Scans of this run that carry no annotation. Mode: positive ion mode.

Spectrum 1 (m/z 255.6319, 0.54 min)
30-100% | 195.1128
5-30% | 98.0604 / 110.0716 / 116.0723 / 125.0709 / 129.1013 / 167.1177 / 194.1283 / 196.1130
0-5% | 84.0807 / 85.0271 / 86.0966 / 120.0813 / 168.1218 / 212.1042 / 212.1325 / 237.1340 / 251.1493

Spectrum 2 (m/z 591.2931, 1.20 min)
30-100% | 332.1460 / 591.2926
5-30% | 110.0711 / 129.1021 / 178.1327 / 185.0913 / 223.1546 / 235.0930 / 244.1281 / 251.1491 / 333.1476 / 361.1996 / 424.7166 / 425.7247 / 517.7621 / 582.2882
0-5% | 474.2547 / 518.2670

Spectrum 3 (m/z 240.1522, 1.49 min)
30-100% | 86.0959 / 110.0711 / 156.0758
5-30% | 183.1469 / 199.1837 / 211.1452 / 235.1164
0-5% | 82.0502 / 87.0960 / 111.0740 / 156.0479 / 157.0844 / 158.0807 / 169.0961 / 184.1452 / 191.1282 / 216.0533 / 236.1184

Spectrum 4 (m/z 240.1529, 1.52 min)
30-100% | 86.0964 / 110.0704 / 156.0770
5-30% | 87.1005 / 98.0601 / 157.0805 / 183.1480 / 199.1832 / 235.1197
0-5% | 93.0450 / 120.0769 / 138.0652 / 166.0610 / 174.0862 / 204.0899 / 207.1217 / 215.1074 / 236.1158

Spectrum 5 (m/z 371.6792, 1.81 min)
30-100% | 136.0749
5-30% | 76.0378 / 84.0806 / 86.0977 / 91.0520 / 110.0651 / 112.0886 / 119.0496 / 144.0791 / 157.1099 / 199.1792 / 230.1250 / 233.1314 / 275.1481 / 292.1797 / 307.1217 / 311.1626 / 320.1706

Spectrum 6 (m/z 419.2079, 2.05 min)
30-100% | 136.0754
5-30% | 86.0948 / 102.0534 / 106.0493 / 227.1114 / 231.1148 / 269.1129 / 271.1578 / 287.1766 / 302.1534 / 359.1670
0-5% | 91.0553 / 110.0710 / 185.1037 / 201.1284 / 255.1118 / 315.1590 / 360.1735

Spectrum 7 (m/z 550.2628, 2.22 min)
30-100% | 110.0712 / 532.2527
5-30% | 137.0712 / 165.0653 / 193.0611 / 227.1132 / 234.1086 / 341.1830 / 443.2053 / 533.2548 / 550.2637
0-5% | 83.0600 / 86.0961 / 111.0745 / 156.0777 / 235.0835 / 415.2087 / 534.2556

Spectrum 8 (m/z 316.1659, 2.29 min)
30-100% | 229.1555 / 272.1360
5-30% | 104.0527 / 112.0866 / 141.1028 / 183.1247 / 188.0945 / 195.0771 / 200.1512 / 213.0876 / 227.1145 / 255.1088 / 273.1391
0-5% | 115.0869 / 140.0809 / 157.1088 / 202.0916 / 292.1661

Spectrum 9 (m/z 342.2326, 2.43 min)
30-100% | 229.1504
5-30% | 86.0945 / 183.1459 / 211.1401 / 230.1532 / 342.2324

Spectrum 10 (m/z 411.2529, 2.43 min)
30-100% | 195.1083 / 197.1248 / 215.1352 / 298.1701
5-30% | 83.0575 / 86.0933 / 112.1102 / 116.0676 / 139.1200 / 153.0991 / 167.1137 / 169.1297 / 181.0935 / 216.1379 / 299.1746 / 411.2523
0-5% | 141.1360 / 196.1127

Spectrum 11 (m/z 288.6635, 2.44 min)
30-100% | 110.0649 / 116.0639 / 223.1431 / 251.1366
5-30% | 86.0914 / 111.0673 / 178.1242 / 224.1466 / 252.1397
0-5% | 83.0559 / 93.0390 / 95.0552 / 117.0661 / 138.0579 / 161.1001 / 183.1399 / 206.1180 / 211.1322

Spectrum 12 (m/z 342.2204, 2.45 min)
30-100% | 229.1420
5-30% | 86.0915 / 183.1393 / 211.1327 / 230.1458 / 342.2201

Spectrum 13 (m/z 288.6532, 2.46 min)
30-100% | 110.0610 / 116.0598 / 223.1356 / 251.1280
5-30% | 86.0884 / 178.1180
0-5% | 83.0523 / 93.0358 / 95.0514 / 111.0632 / 117.0637 / 138.0540 / 161.0943 / 179.1217 / 183.1331 / 206.1102 / 224.1386 / 252.1300

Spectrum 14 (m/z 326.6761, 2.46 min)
30-100% | 86.0885 / 185.1482 / 244.1074
5-30% | 84.0366 / 130.0376 / 147.0631 / 169.1184 / 197.1103 / 213.1404 / 227.0821 / 245.1103 / 310.1847
0-5% | 115.0754 / 183.1328 / 186.1503 / 191.1298 / 198.1110 / 211.1253

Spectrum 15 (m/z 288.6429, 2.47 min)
30-100% | 110.0571 / 116.0556 / 223.1271 / 251.1188
5-30% | 86.0853 / 178.1116 / 252.1215
0-5% | 83.0500 / 95.0483 / 111.0591 / 117.0585 / 138.0482 / 161.0889 / 183.1264 / 206.1039 / 211.1178 / 224.1298

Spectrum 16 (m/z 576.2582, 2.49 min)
30-100% | 110.0530 / 178.1050 / 211.1098 / 223.1194 / 251.1098 / 326.1552 / 576.2582
5-30% | 86.0823 / 116.0513 / 183.1195 / 224.1227 / 229.1175 / 252.1120 / 327.1574 / 439.2205 / 461.2135 / 462.2161
0-5% | 212.1126

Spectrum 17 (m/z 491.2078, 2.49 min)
30-100% | 136.0534 / 229.1181
5-30% | 230.1207 / 235.1062 / 263.0973
0-5% | 119.0295 / 137.0565

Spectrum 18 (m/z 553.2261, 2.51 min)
30-100% | 229.1099 / 553.2261
5-30% | 86.0793 / 167.0487 / 183.1125 / 211.1030 / 212.0610 / 230.0687 / 239.0924 / 309.0841 / 325.1236 / 326.1102 / 343.1300 / 440.1648
0-5% | 184.0717 / 195.0383 / 245.0643 / 267.0823

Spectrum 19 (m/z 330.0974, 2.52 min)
30-100% | 120.0522 / 143.0837 / 148.0266 / 217.0830 / 245.0580 / 268.1012
5-30% | 84.0234 / 86.0755 / 102.0304 / 116.0443 / 130.0193 / 141.0692 / 169.0574 / 171.0724 / 194.0788 / 227.0504 / 246.0609 / 316.0902

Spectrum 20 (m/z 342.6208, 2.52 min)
30-100% | 142.0643 / 214.0800 / 229.1016
5-30% | 86.0764 / 112.0602 / 120.0524 / 127.0568 / 155.0454 / 156.0590 / 169.0693 / 186.0921 / 197.0583 / 213.0376 / 215.0870 / 230.0607 / 230.1050 / 243.0775 / 311.1100

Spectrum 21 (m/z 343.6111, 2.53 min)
30-100% | 142.0595 / 214.0728 / 229.0934
5-30% | 86.0729 / 112.0567 / 120.0482 / 127.0518 / 155.0394 / 156.0531 / 169.0630 / 183.1001 / 186.0853 / 197.0504 / 230.0962 / 311.0998
0-5% | 157.0661 / 215.0760 / 217.0753

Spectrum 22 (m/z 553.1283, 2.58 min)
30-100% | 326.0857
5-30% | 200.0646 / 228.0484 / 229.0690 / 327.0878
0-5% | 86.0640 / 141.0494 / 155.0598 / 183.0441 / 230.0710 / 325.0652

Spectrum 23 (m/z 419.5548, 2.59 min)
30-100% | 230.0198 / 337.0850
5-30% | 86.0608 / 120.0320 / 127.0341 / 133.0060 / 155.0178 / 183.0734 / 212.9988 / 217.0441 / 231.0223 / 245.0286 / 252.0298 / 338.0865 / 365.0694 / 366.0721 / 399.0386
0-5% | 240.0729

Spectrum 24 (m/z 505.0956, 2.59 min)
30-100% | 229.0610
5-30% | 86.0608 / 136.0197 / 230.0637 / 249.0582
0-5% | 277.0411

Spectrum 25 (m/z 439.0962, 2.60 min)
30-100% | 86.0579 / 183.0678 / 211.0498 / 229.0531 / 324.0841 / 326.0627 / 439.0961
5-30% | 116.0186 / 184.0706 / 212.0530 / 213.0648 / 325.0870
0-5% | 98.0160 / 125.9981 / 185.0814 / 230.0554 / 296.1019 / 327.0667

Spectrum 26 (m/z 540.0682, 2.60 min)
30-100% | 200.0506 / 215.0432
5-30% | 86.0582 / 125.9986 / 141.0393 / 155.0480 / 183.0307 / 183.0677 / 195.0251 / 201.0523 / 211.0502 / 216.0458 / 228.0325 / 308.0601 / 316.0455 / 409.0620 / 427.0651 / 537.0654

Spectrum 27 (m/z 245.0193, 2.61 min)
30-100% | 120.0272 / 154.0043 / 245.0195
5-30% | 98.0156 / 172.0331 / 217.0392
0-5% | 83.9946 / 86.0604 / 111.9741 / 121.0286 / 126.0221 / 130.0099 / 130.9899 / 137.0052 / 148.0099 / 152.9984 / 155.0069 / 200.0197

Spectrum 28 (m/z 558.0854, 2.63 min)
30-100% | 360.0347
5-30% | 263.0240 / 361.0373
0-5% | 98.0168 / 125.9997 / 171.0743 / 199.0571 / 264.0268 / 296.0674 / 362.0401

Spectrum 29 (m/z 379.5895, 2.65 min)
30-100% | 102.0225 / 118.0491 / 143.0731 / 171.0593 / 217.0657 / 227.0317 / 229.0461 / 245.0517 / 268.0820 / 344.0745
5-30% | 84.0176 / 120.0430 / 183.0552 / 199.0455 / 218.0680 / 316.0681 / 326.0685 / 345.0766

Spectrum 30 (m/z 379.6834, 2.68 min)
30-100% | 86.0903 / 118.0788 / 120.0728 / 143.1084 / 171.1029 / 199.0932 / 217.1202 / 227.0878 / 244.1128 / 245.1124 / 268.1484 / 344.1598
5-30% | 84.0391 / 102.0479 / 144.1109 / 183.1008 / 229.1025 / 326.1480

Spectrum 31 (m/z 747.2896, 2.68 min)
30-100% | 747.2895
5-30% | 147.1029 / 215.1253 / 226.1039 / 232.0488 / 244.1494 / 340.1387
0-5% | 84.0746 / 129.0937 / 130.0773 / 183.1365 / 198.1104 / 217.1187 / 226.1400 / 229.1394 / 260.0399 / 357.0904 / 653.3167

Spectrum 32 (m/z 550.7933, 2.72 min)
30-100% | 230.1136
5-30% | 120.0807 / 136.0755 / 155.0816 / 183.1491 / 213.0871 / 217.1329 / 231.1168 / 235.1443 / 245.1285 / 263.1390 / 337.2234 / 365.2179
0-5% | 127.0866 / 133.0602 / 360.1935 / 366.2198 / 399.2044

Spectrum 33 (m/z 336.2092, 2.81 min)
30-100% | 86.0951 / 120.0793 / 132.1010 / 171.1492
5-30% | 98.0601 / 121.0838 / 126.0540 / 167.1176 / 169.1333 / 182.1172 / 183.1310 / 195.1112 / 197.1252 / 199.1421 / 279.1689 / 294.1813 / 296.1957 / 314.1860

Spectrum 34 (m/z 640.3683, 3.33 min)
30-100% | 154.1209 / 360.1903
5-30% | 182.1162 / 263.1392 / 281.1857 / 361.1940 / 636.8472 / 640.3740
0-5% | 182.9944 / 195.1114 / 211.1428 / 253.1693 / 282.1932 / 287.1538 / 330.2940 / 378.2346 / 408.1884 / 638.2199

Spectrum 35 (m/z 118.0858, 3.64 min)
30-100% | 118.0879
5-30% | 87.0054

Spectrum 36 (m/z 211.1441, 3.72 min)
30-100% | 211.1457
5-30% | 86.0979 / 98.0625 / 114.0904 / 128.9843 / 134.9181 / 138.1260 / 139.0542 / 154.0689 / 169.1024 / 175.9603 / 179.9196 / 181.0232 / 183.1515 / 192.0287 / 208.9505
0-5% | 182.1619 / 192.9368

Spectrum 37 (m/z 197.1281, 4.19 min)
30-100% | 197.1300
5-30% | 74.9309 / 83.9763 / 98.0486 / 99.0423 / 101.9520 / 113.9632 / 115.9600 / 124.1112 / 141.0189 / 144.9738 / 159.1007 / 169.1338 / 173.9755 / 174.9651 / 180.0933 / 189.1229 / 193.9844

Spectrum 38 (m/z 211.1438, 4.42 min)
30-100% | 211.1414
5-30% | 86.0974 / 98.0592 / 125.9858 / 140.1400 / 143.9970 / 153.0271 / 153.8960 / 171.9023 / 183.1443
0-5% | 96.0464 / 115.0876 / 129.0670 / 184.1517 / 185.1590 / 209.1218

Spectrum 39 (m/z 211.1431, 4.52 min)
30-100% | 211.1464
5-30% | 82.0640 / 84.9599 / 86.0942 / 115.9581 / 134.9630 / 154.0778 / 169.0247 / 169.0828 / 183.1447 / 185.1047 / 189.0378 / 208.0684
0-5% | 116.0070 / 138.1306 / 152.1100 / 166.1161 / 183.0886

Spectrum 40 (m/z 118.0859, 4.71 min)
30-100% | 118.0865
5-30% | 76.9302

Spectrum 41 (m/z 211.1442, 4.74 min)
30-100% | 211.1478
5-30% | 84.9524 / 86.1058 / 108.9119 / 110.9748 / 115.0917 / 125.9835 / 128.9873 / 140.9615 / 147.9452 / 154.0746 / 169.0094 / 170.9149 / 183.1463 / 185.1060 / 185.1447 / 194.1198 / 195.1745

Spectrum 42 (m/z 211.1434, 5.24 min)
30-100% | 211.1414
5-30% | 86.0986 / 112.0260 / 155.0747 / 171.1190 / 187.9534
0-5% | 98.0553 / 99.0604 / 131.9199 / 137.0849 / 138.1296 / 144.0676 / 178.1120 / 183.1198 / 183.1553

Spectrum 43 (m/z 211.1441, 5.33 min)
30-100% | 211.1469
5-30% | 86.0937 / 95.0856 / 126.0372 / 138.1226 / 140.1445 / 150.1138 / 153.0592 / 155.1566 / 162.0060 / 165.0770 / 167.1486 / 168.1384

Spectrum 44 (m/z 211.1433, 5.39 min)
30-100% | 86.0948 / 211.1463
5-30% | 80.0520 / 114.0785 / 154.0712 / 155.1399 / 173.9979 / 183.1496
0-5% | 93.0708 / 150.9436 / 169.9205

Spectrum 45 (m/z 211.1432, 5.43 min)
30-100% | 211.1423
5-30% | 86.0948 / 110.0564 / 112.9231 / 125.0701 / 125.9832 / 127.0854 / 130.9995 / 138.1291 / 167.1187 / 182.0850 / 183.1369 / 193.0793
0-5% | 154.0704 / 155.1526 / 184.0744

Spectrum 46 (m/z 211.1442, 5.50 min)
30-100% | 211.1464
5-30% | 83.0864 / 84.0436 / 86.0959 / 113.9838 / 123.0889 / 137.0693 / 153.0642 / 153.9513 / 155.1498 / 167.0249 / 176.0713 / 178.1141 / 189.9723 / 192.1187
0-5% | 127.0791 / 134.9950 / 207.0506

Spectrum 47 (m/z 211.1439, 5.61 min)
30-100% | 211.1458
5-30% | 86.0945 / 88.9505 / 114.0909 / 130.0689 / 133.0721 / 140.1396 / 183.1504
0-5% | 84.9607 / 98.0542 / 103.0924 / 123.1193 / 127.0970 / 136.0879 / 143.9947 / 165.0440 / 166.1205

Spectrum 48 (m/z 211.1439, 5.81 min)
30-100% | 211.1465
5-30% | 86.0949 / 109.1029 / 114.1064 / 118.0695 / 131.9280 / 153.0683 / 183.1366

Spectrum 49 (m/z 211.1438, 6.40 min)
30-100% | 211.1413
5-30% | 80.9457 / 86.0961 / 95.0813 / 96.9131 / 98.0582 / 99.9847 / 111.0792 / 114.0925 / 124.0741 / 125.9860 / 154.0228 / 154.0746 / 183.1455
0-5% | 167.0653

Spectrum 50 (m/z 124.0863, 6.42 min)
30-100% | 124.0850
0-5% | 84.9608 / 99.9456 / 106.0684

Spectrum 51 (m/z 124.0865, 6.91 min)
30-100% | 124.0851
0-5% | 83.0584

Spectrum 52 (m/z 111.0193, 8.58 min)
30-100% | 78.9985 / 88.0033 / 97.0081 / 98.0023
5-30% | 79.9946 / 89.0069 / 91.0097 / 91.9883 / 93.9992 / 95.0241 / 98.9950 / 100.0139 / 106.0120 / 107.9861

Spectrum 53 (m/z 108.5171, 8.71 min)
30-100% | 79.9953 / 80.0482

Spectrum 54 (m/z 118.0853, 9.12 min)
30-100% | 118.0851
5-30% | 112.1761

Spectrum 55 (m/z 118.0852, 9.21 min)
30-100% | 118.0848

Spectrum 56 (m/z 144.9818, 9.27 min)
30-100% | 121.9668 / 131.9620
5-30% | 101.0723 / 127.0872 / 133.9548 / 144.9840
0-5% | 118.0664 / 121.9444 / 126.9284 / 131.9261

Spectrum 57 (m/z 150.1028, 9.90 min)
30-100% | 150.1038
5-30% | 92.0530 / 105.0762 / 108.9037 / 109.0741 / 111.0685 / 118.9626 / 122.0943 / 131.0461 / 133.0763 / 134.1008 / 135.0747 / 136.1019

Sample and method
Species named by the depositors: Homo sapiens
Acquired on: maXis
Preparation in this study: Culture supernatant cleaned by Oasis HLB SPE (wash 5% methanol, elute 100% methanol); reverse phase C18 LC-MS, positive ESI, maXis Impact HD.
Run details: medium: tryptic soy broth; method: C18 reverse phase, positive ESI, maXis Impact HD; setting: aerobic; extract: SPE, 100% methanol elution; material: culture supernatant
Project: HMP cultures full set
Accession: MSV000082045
